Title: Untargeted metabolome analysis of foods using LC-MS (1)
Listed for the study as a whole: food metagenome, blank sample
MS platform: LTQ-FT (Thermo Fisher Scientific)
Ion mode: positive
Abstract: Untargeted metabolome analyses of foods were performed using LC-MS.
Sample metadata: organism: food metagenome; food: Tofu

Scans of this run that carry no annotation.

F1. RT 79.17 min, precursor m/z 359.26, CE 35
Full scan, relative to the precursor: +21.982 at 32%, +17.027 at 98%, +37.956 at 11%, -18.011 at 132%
(247.2090,6%)
(251.2896,25%)
(259.0015,4%)
(265.2297,9%)
(323.3895,4%)
(341.2928,100%)

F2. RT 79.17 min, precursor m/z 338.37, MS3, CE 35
(105.0428,22%)
(106.9826,22%)
(119.1094,18%)
(122.0177,22%)
(122.8592,24%)
(133.0462,26%)
(134.9673,19%)
(136.0611,29%)
(137.9845,58%)
(139.1227,34%)
(147.3624,32%)
(148.1909,33%)
(149.0715,46%)
(150.1848,27%)
(151.9927,19%)
(161.0443,29%)
(162.0385,22%)
(164.1429,35%)
(165.5527,57%)
(175.0057,38%)
(176.1177,50%)
(177.3589,33%)
(178.2921,20%)
(189.2094,25%)
(204.1232,27%)
(246.3206,79%)
(263.7758,71%)
(264.3903,100%)

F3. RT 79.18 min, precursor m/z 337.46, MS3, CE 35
(107.0685,82%)
(133.1326,72%)
(135.3637,100%)

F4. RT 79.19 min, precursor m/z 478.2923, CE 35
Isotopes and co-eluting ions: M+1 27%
(337.2689,24%)
(338.2695,100%)
(461.4509,6%)

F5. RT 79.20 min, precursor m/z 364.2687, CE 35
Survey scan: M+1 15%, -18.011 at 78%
(106.9714,5%)
(123.0323,8%)
(125.0108,8%)
(126.9245,7%)
(135.1500,6%)
(141.0787,8%)
(152.0929,6%)
(155.1599,6%)
(162.0444,4%)
(177.2258,8%)
(184.9709,19%)
(207.2206,8%)
(211.1097,5%)
(221.2402,9%)
(237.0326,17%)
(243.2856,8%)
(247.0402,5%)
(259.0387,6%)
(261.3237,9%)
(277.2775,31%)
(298.3192,7%)
(303.2057,14%)
(315.2448,31%)
(328.3493,20%)
(346.0702,100%)
(346.9873,10%)
(351.1053,5%)
(354.7923,12%)

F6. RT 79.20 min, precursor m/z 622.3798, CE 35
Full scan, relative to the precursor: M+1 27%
(347.4111,9%)
(360.7783,4%)
(389.2926,19%)
(407.4631,24%)
(425.1780,100%)
(449.3789,4%)
(481.3268,4%)
(494.2303,3%)
(529.2642,5%)
(577.6487,5%)
(585.2162,9%)
(604.4595,18%)
(605.4901,4%)
(613.0427,5%)

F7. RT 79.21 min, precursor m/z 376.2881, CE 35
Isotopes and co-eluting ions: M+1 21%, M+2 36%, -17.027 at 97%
(151.1260,28%)
(153.1548,3%)
(159.0830,3%)
(163.1038,5%)
(179.1045,14%)
(193.0463,10%)
(208.1260,4%)
(236.1614,8%)
(247.2509,3%)
(267.0533,17%)
(281.1834,14%)
(289.3340,7%)
(301.1617,5%)
(309.2146,6%)
(312.9944,5%)
(319.8887,4%)
(327.2526,24%)
(330.1464,7%)
(334.7733,4%)
(341.1293,100%)
(345.0264,19%)
(349.0042,10%)
(358.3069,42%)
(359.1059,41%)

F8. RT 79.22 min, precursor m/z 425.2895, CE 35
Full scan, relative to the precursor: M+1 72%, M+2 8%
(139.0990,5%)
(187.0786,5%)
(204.9414,8%)
(221.1394,6%)
(264.2664,4%)
(291.7966,5%)
(295.2806,7%)
(305.2416,6%)
(329.3701,8%)
(347.3731,6%)
(349.3418,3%)
(352.6930,4%)
(371.1504,93%)
(377.2062,29%)
(379.2350,13%)
(389.3697,43%)
(390.3298,9%)
(391.2065,9%)
(394.3221,4%)
(407.1834,100%)
(408.4960,7%)
(416.9843,8%)

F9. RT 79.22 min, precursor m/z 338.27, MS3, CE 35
(107.0187,9%)
(109.0272,15%)
(119.0775,9%)
(120.0001,13%)
(120.9180,11%)
(122.0894,13%)
(123.0409,9%)
(124.1724,19%)
(132.9354,15%)
(134.1045,15%)
(135.1163,21%)
(136.1576,17%)
(136.8615,13%)
(148.1802,18%)
(162.1696,14%)
(162.9727,21%)
(164.1926,18%)
(175.1238,28%)
(176.1482,22%)
(178.0574,13%)
(190.0676,23%)
(194.0012,14%)
(199.1728,14%)
(203.2393,10%)
(246.3171,48%)
(263.1205,19%)
(264.2062,100%)
(320.2395,16%)

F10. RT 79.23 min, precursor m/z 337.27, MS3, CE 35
(105.0448,76%)
(107.0347,20%)
(109.0562,48%)
(110.9994,14%)
(120.8361,45%)
(124.8818,38%)
(132.6638,72%)
(136.9556,16%)
(139.1273,9%)
(145.1452,31%)
(147.0739,96%)
(149.1346,92%)
(153.1794,46%)
(161.2618,21%)
(163.2518,35%)
(165.0969,9%)
(167.1278,22%)
(175.2422,24%)
(177.5168,75%)
(179.2041,16%)
(189.4469,19%)
(201.2798,100%)
(207.3128,16%)
(228.7182,19%)
(231.2089,33%)
(245.2372,73%)
(263.3483,83%)
(306.9657,47%)

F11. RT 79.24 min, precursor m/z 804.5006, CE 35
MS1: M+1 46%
(505.3357,5%)
(506.3682,10%)
(545.3752,3%)
(627.7542,14%)
(628.5087,47%)
(629.4702,33%)
(645.6821,6%)
(646.4515,25%)
(647.4515,26%)
(668.4962,53%)
(669.5331,53%)
(686.2812,5%)
(687.4040,6%)
(750.6523,11%)
(751.3945,15%)
(768.6021,54%)
(769.5263,100%)
(786.4329,51%)
(787.3917,91%)

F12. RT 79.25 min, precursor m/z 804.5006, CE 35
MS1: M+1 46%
(484.9659,4%)
(507.4719,4%)
(547.5649,4%)
(611.4157,7%)
(627.7314,13%)
(628.4819,15%)
(629.4538,85%)
(630.5301,22%)
(645.5284,9%)
(646.6588,11%)
(647.4127,55%)
(648.4247,20%)
(668.1636,6%)
(669.4120,91%)
(670.4915,39%)
(686.3251,7%)
(687.1014,5%)
(688.6501,5%)
(726.2014,8%)
(751.5237,19%)
(752.6310,21%)
(768.0771,6%)
(768.6854,9%)
(769.4319,92%)
(770.3642,96%)
(779.1535,7%)
(787.4492,100%)
(788.3859,68%)

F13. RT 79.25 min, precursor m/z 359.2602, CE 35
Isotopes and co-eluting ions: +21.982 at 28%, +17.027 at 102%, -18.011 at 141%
(247.1966,10%)
(265.2328,11%)
(341.2798,100%)

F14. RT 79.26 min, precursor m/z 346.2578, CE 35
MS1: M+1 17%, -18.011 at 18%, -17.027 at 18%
(108.9876,3%)
(135.0821,9%)
(164.9444,10%)
(175.9528,5%)
(177.0546,3%)
(179.2190,4%)
(191.0705,45%)
(194.7863,4%)
(197.0415,18%)
(199.0871,19%)
(203.1256,4%)
(210.9822,9%)
(227.1747,4%)
(232.2368,4%)
(235.2005,8%)
(241.0656,23%)
(265.2487,4%)
(275.2271,38%)
(279.3013,14%)
(293.2638,23%)
(296.1990,7%)
(297.1245,9%)
(301.2596,5%)
(310.1660,28%)
(311.2127,15%)
(327.1327,13%)
(328.1909,100%)
(329.0941,20%)

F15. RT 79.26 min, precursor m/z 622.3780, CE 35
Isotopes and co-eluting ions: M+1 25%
(302.9408,8%)
(347.3499,4%)
(348.9462,9%)
(353.2625,12%)
(371.0884,8%)
(381.3259,4%)
(415.4454,7%)
(425.2644,100%)
(442.4318,6%)
(448.1935,7%)
(467.3273,7%)
(491.1426,4%)
(504.2883,3%)
(536.6937,5%)
(562.5797,4%)
(563.8035,10%)
(579.7634,12%)
(586.2355,4%)
(587.3558,4%)
(603.2716,9%)
(604.5993,16%)

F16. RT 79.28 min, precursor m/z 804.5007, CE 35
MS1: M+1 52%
(505.2250,4%)
(627.4860,15%)
(628.4605,31%)
(645.5951,13%)
(646.4091,23%)
(668.4227,68%)
(686.4232,10%)
(750.3342,22%)
(768.3580,79%)
(786.4182,100%)

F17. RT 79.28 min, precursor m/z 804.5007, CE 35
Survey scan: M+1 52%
(505.3354,4%)
(610.8317,3%)
(627.4105,6%)
(628.2621,28%)
(629.4859,18%)
(645.7172,6%)
(646.5491,10%)
(647.4172,7%)
(668.4760,33%)
(669.4190,37%)
(687.2770,6%)
(750.5184,10%)
(751.1327,6%)
(751.7485,8%)
(768.4662,26%)
(769.5920,73%)
(786.5892,52%)
(787.5068,100%)

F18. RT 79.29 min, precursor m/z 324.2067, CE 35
(268.1026,100%)

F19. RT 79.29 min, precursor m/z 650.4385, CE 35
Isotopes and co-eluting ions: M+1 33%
(184.0342,100%)
(225.0655,8%)
(263.2743,5%)
(309.1925,16%)
(394.4489,5%)
(410.3369,10%)
(453.7012,4%)
(460.5229,4%)
(467.5341,5%)
(476.7235,12%)
(486.9601,8%)
(492.7944,7%)
(518.4810,4%)
(522.2549,4%)
(535.5316,4%)
(573.1090,3%)
(578.2659,7%)
(589.4988,6%)
(592.4221,8%)
(600.1403,5%)
(603.8866,18%)
(604.5051,9%)
(607.2895,4%)
(614.4399,4%)
(620.9961,5%)
(632.3196,19%)
(633.3112,21%)

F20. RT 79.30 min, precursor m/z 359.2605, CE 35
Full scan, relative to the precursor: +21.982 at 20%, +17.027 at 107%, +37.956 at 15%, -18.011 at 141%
(251.1482,28%)
(265.2009,11%)
(310.2386,5%)
(323.3431,7%)
(341.2437,100%)
(342.0906,4%)

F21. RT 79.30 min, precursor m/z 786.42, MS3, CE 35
(277.2756,5%)
(450.0316,7%)
(627.5499,22%)
(628.5593,4%)
(645.4794,69%)
(668.5723,10%)
(724.6049,3%)
(750.7807,20%)
(768.5258,100%)

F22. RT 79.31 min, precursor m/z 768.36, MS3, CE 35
(276.9995,6%)
(295.2809,5%)
(351.5042,9%)
(448.9598,11%)
(473.3674,14%)
(474.2244,11%)
(505.3688,15%)
(513.4875,7%)
(609.4820,22%)
(614.7805,4%)
(626.9299,31%)
(627.6060,100%)
(670.6984,3%)
(725.5678,5%)
(750.4904,96%)

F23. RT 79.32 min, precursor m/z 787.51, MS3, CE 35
(516.5153,7%)
(545.4562,8%)
(546.1053,5%)
(627.3087,4%)
(628.2588,19%)
(645.4468,5%)
(646.4443,14%)
(690.7092,5%)
(727.7918,4%)
(751.8688,9%)
(769.5110,100%)

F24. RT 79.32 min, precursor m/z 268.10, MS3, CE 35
(212.1172,100%)
(252.1644,3%)

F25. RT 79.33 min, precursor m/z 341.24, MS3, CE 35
(84.8488,4%)
(107.0889,8%)
(119.2008,15%)
(120.0309,5%)
(135.1332,4%)
(149.0553,9%)
(159.1448,16%)
(173.1800,22%)
(178.8883,8%)
(183.1950,3%)
(187.0710,13%)
(191.1565,5%)
(201.0506,4%)
(213.1412,6%)
(233.3504,20%)
(239.0872,6%)
(241.3457,4%)
(247.4224,15%)
(251.2088,28%)
(257.4406,5%)
(294.1823,3%)
(298.8679,8%)
(313.3784,22%)
(323.2547,100%)

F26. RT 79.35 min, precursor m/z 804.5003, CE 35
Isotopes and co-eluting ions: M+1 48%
(505.4154,7%)
(627.4839,10%)
(628.5450,37%)
(645.4543,10%)
(646.4317,13%)
(668.4147,100%)
(686.2145,9%)
(750.4151,26%)
(768.4557,81%)
(785.6279,4%)
(786.4638,94%)

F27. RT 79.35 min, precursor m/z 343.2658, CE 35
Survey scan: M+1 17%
(325.2447,100%)

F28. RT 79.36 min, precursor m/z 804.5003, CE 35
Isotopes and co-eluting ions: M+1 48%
(506.2895,3%)
(546.4294,5%)
(560.6614,3%)
(627.9058,13%)
(628.5891,27%)
(629.5986,8%)
(631.7199,4%)
(645.5424,7%)
(646.3430,21%)
(647.2284,12%)
(668.4311,53%)
(669.5279,65%)
(686.6935,12%)
(750.4728,6%)
(751.5606,23%)
(768.4781,45%)
(769.4995,62%)
(786.3071,70%)
(787.3511,100%)
(788.1027,5%)

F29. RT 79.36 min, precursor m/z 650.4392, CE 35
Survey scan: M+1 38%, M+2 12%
(184.0751,100%)
(187.1934,3%)
(318.1282,8%)
(394.3439,8%)
(415.5014,3%)
(452.5147,7%)
(453.6587,5%)
(518.2722,10%)
(520.4124,5%)
(525.6046,4%)
(549.2980,4%)
(551.7113,4%)
(559.7776,5%)
(561.8352,11%)
(564.0963,7%)
(583.3231,9%)
(594.1832,5%)
(597.7958,4%)
(607.5010,7%)
(622.3622,3%)
(631.6381,21%)
(632.5571,17%)
(633.6996,3%)
(635.3115,7%)

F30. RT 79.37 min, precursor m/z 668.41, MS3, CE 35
(220.2364,8%)
(236.6438,7%)
(238.5166,4%)
(248.2171,5%)
(277.3823,12%)
(318.2891,13%)
(336.1753,9%)
(374.3434,77%)
(392.2421,100%)
(426.5306,10%)
(514.7656,4%)
(528.3047,8%)
(554.5839,4%)
(570.5020,83%)
(588.5803,14%)
(650.4443,8%)

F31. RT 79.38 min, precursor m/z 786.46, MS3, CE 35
(437.0283,7%)
(499.0079,7%)
(505.4370,13%)
(570.6324,10%)
(627.5014,63%)
(628.6751,10%)
(630.4344,6%)
(645.5069,49%)
(668.3815,8%)
(750.5359,31%)
(768.4055,100%)

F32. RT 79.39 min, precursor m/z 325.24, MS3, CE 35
(108.9867,6%)
(123.0327,4%)
(136.7957,6%)
(141.0638,3%)
(142.8947,5%)
(150.9018,4%)
(169.0112,10%)
(171.1376,7%)
(184.9837,8%)
(197.1742,7%)
(211.1742,7%)
(223.0866,4%)
(225.0633,8%)
(239.1019,9%)
(247.1888,43%)
(269.3014,7%)
(283.2174,5%)
(289.2964,5%)
(307.2223,100%)

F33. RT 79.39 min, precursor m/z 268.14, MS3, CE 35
(212.1103,100%)
(252.2400,6%)

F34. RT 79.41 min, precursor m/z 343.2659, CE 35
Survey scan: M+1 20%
(307.3208,3%)
(325.2417,100%)

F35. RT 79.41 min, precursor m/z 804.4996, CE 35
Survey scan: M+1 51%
(545.6073,3%)
(627.4191,16%)
(628.4969,20%)
(645.5328,12%)
(646.4358,12%)
(668.4592,87%)
(686.2285,5%)
(750.4999,17%)
(768.4362,100%)
(786.3777,89%)
(787.4067,3%)

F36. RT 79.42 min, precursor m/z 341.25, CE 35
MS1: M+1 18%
(247.1469,5%)
(323.2732,100%)

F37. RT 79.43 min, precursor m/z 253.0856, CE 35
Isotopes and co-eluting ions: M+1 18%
(127.0870,5%)
(128.9105,11%)
(140.9383,4%)
(147.0874,6%)
(151.0433,100%)
(155.0802,4%)
(166.9548,4%)
(176.9483,4%)
(178.8174,7%)
(183.0273,4%)
(195.2085,4%)
(197.2388,20%)
(198.1792,9%)
(207.0493,7%)
(209.1423,7%)
(211.1693,16%)
(217.2202,30%)
(225.1960,33%)
(235.0892,54%)
(236.2923,8%)
(238.0547,14%)
(251.1048,7%)

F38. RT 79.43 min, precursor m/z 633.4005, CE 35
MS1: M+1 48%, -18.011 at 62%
(237.0082,23%)
(283.2881,54%)
(336.1031,49%)
(371.3611,61%)
(551.7261,22%)
(575.4972,19%)
(587.4029,100%)
(589.4548,15%)
(597.3242,18%)
(614.6817,54%)
(615.3824,84%)

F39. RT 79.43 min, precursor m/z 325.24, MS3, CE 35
(106.9821,3%)
(109.0045,7%)
(111.0170,3%)
(120.9582,3%)
(129.1008,5%)
(164.9212,5%)
(169.0547,7%)
(170.9979,5%)
(183.0543,5%)
(197.0476,4%)
(201.1504,4%)
(209.2207,3%)
(211.1618,15%)
(215.3094,3%)
(219.2227,3%)
(225.0779,9%)
(229.2549,3%)
(239.0957,4%)
(247.1967,36%)
(255.2438,3%)
(269.3216,7%)
(279.1548,5%)
(289.1016,7%)
(307.2582,100%)

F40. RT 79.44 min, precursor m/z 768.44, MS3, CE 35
(277.1924,3%)
(505.2983,10%)
(627.3449,100%)
(627.9942,4%)
(707.4398,5%)
(725.4547,4%)
(750.6431,80%)

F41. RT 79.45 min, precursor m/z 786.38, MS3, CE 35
(277.2184,6%)
(290.0259,5%)
(295.0938,8%)
(333.0296,6%)
(351.5426,8%)
(505.7584,4%)
(517.2391,7%)
(627.5182,50%)
(628.6915,4%)
(645.1402,13%)
(645.7793,25%)
(668.6656,11%)
(688.7521,14%)
(725.2173,8%)
(750.5499,40%)
(768.2367,100%)
(768.8535,57%)

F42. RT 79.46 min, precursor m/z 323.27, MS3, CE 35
(116.9673,5%)
(121.1916,14%)
(135.0107,13%)
(143.0880,5%)
(144.9797,5%)
(149.1616,8%)
(159.1238,6%)
(165.1285,4%)
(168.8932,8%)
(183.0682,13%)
(197.0040,4%)
(205.0935,5%)
(206.8599,4%)
(209.1606,4%)
(223.2587,5%)
(227.2116,7%)
(239.2354,5%)
(245.2194,44%)
(247.3218,23%)
(253.1606,9%)
(263.1188,5%)
(267.1153,5%)
(269.2292,4%)
(279.2909,4%)
(281.2867,11%)
(287.2978,12%)
(295.3275,7%)
(305.2936,100%)

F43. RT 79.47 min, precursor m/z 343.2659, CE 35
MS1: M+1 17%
(325.2798,100%)

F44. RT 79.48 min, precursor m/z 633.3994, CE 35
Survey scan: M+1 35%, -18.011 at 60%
(263.2805,16%)
(265.1396,12%)
(351.4106,20%)
(369.2607,17%)
(419.2997,44%)
(510.3321,100%)
(519.3802,41%)
(527.1886,10%)
(529.3417,27%)
(554.5961,40%)
(567.4166,39%)
(573.4504,60%)
(575.5168,12%)
(579.4179,28%)
(590.0400,14%)
(597.2830,91%)
(601.4360,39%)
(615.6862,31%)

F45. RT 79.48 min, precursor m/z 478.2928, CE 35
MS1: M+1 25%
(337.3087,100%)
(460.3007,7%)

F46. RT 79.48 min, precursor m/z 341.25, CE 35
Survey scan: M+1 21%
(247.1542,3%)
(323.2659,100%)

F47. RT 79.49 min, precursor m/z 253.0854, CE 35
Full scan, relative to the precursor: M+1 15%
(97.0433,4%)
(123.1031,11%)
(141.1408,3%)
(151.0354,100%)
(154.9584,3%)
(171.1092,6%)
(179.1458,6%)
(189.2394,3%)
(197.1804,31%)
(217.1109,20%)
(225.0590,11%)
(236.1752,9%)

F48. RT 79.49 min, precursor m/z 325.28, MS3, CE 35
(95.0587,6%)
(107.0565,4%)
(122.9724,7%)
(128.9531,5%)
(135.2897,4%)
(137.2090,5%)
(142.9483,5%)
(150.9819,9%)
(155.0357,12%)
(158.9389,3%)
(165.1564,4%)
(169.0939,11%)
(171.2088,4%)
(183.1266,10%)
(185.1308,6%)
(197.0856,9%)
(208.9312,3%)
(211.0790,10%)
(215.1002,5%)
(225.1134,13%)
(239.2392,3%)
(243.0894,9%)
(247.3360,41%)
(265.3599,6%)
(269.1467,4%)
(289.3457,4%)
(307.2449,100%)

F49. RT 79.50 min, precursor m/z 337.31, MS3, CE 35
(109.1650,18%)
(111.0458,21%)
(128.9872,10%)
(130.5514,7%)
(132.9881,35%)
(135.3320,23%)
(139.1028,9%)
(147.3896,18%)
(148.9074,32%)
(154.8326,9%)
(161.1257,78%)
(163.1327,69%)
(167.2460,10%)
(175.1215,69%)
(179.3370,20%)
(185.4144,11%)
(202.7807,64%)
(207.0817,18%)
(213.2715,9%)
(243.5200,21%)
(245.3254,59%)
(249.4271,11%)
(263.3843,100%)
(301.3170,21%)

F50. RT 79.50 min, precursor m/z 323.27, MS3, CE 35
(108.6242,8%)
(121.0495,10%)
(125.0818,5%)
(131.1256,7%)
(134.9838,6%)
(140.9046,6%)
(147.3740,7%)
(163.0000,18%)
(168.9289,20%)
(171.2877,8%)
(174.9753,5%)
(177.2159,8%)
(179.2047,9%)
(183.1745,18%)
(188.9384,6%)
(197.2218,9%)
(205.1588,9%)
(209.2172,8%)
(210.9716,9%)
(225.0313,5%)
(227.2846,8%)
(245.1126,64%)
(247.2649,24%)
(265.1324,5%)
(279.3740,5%)
(287.1251,4%)
(295.4030,9%)
(305.3430,100%)

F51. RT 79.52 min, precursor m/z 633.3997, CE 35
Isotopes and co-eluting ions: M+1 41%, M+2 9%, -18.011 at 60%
(335.0508,97%)
(409.4766,40%)
(485.0428,41%)
(560.3597,100%)
(587.2338,23%)
(597.4079,52%)
(615.1636,41%)
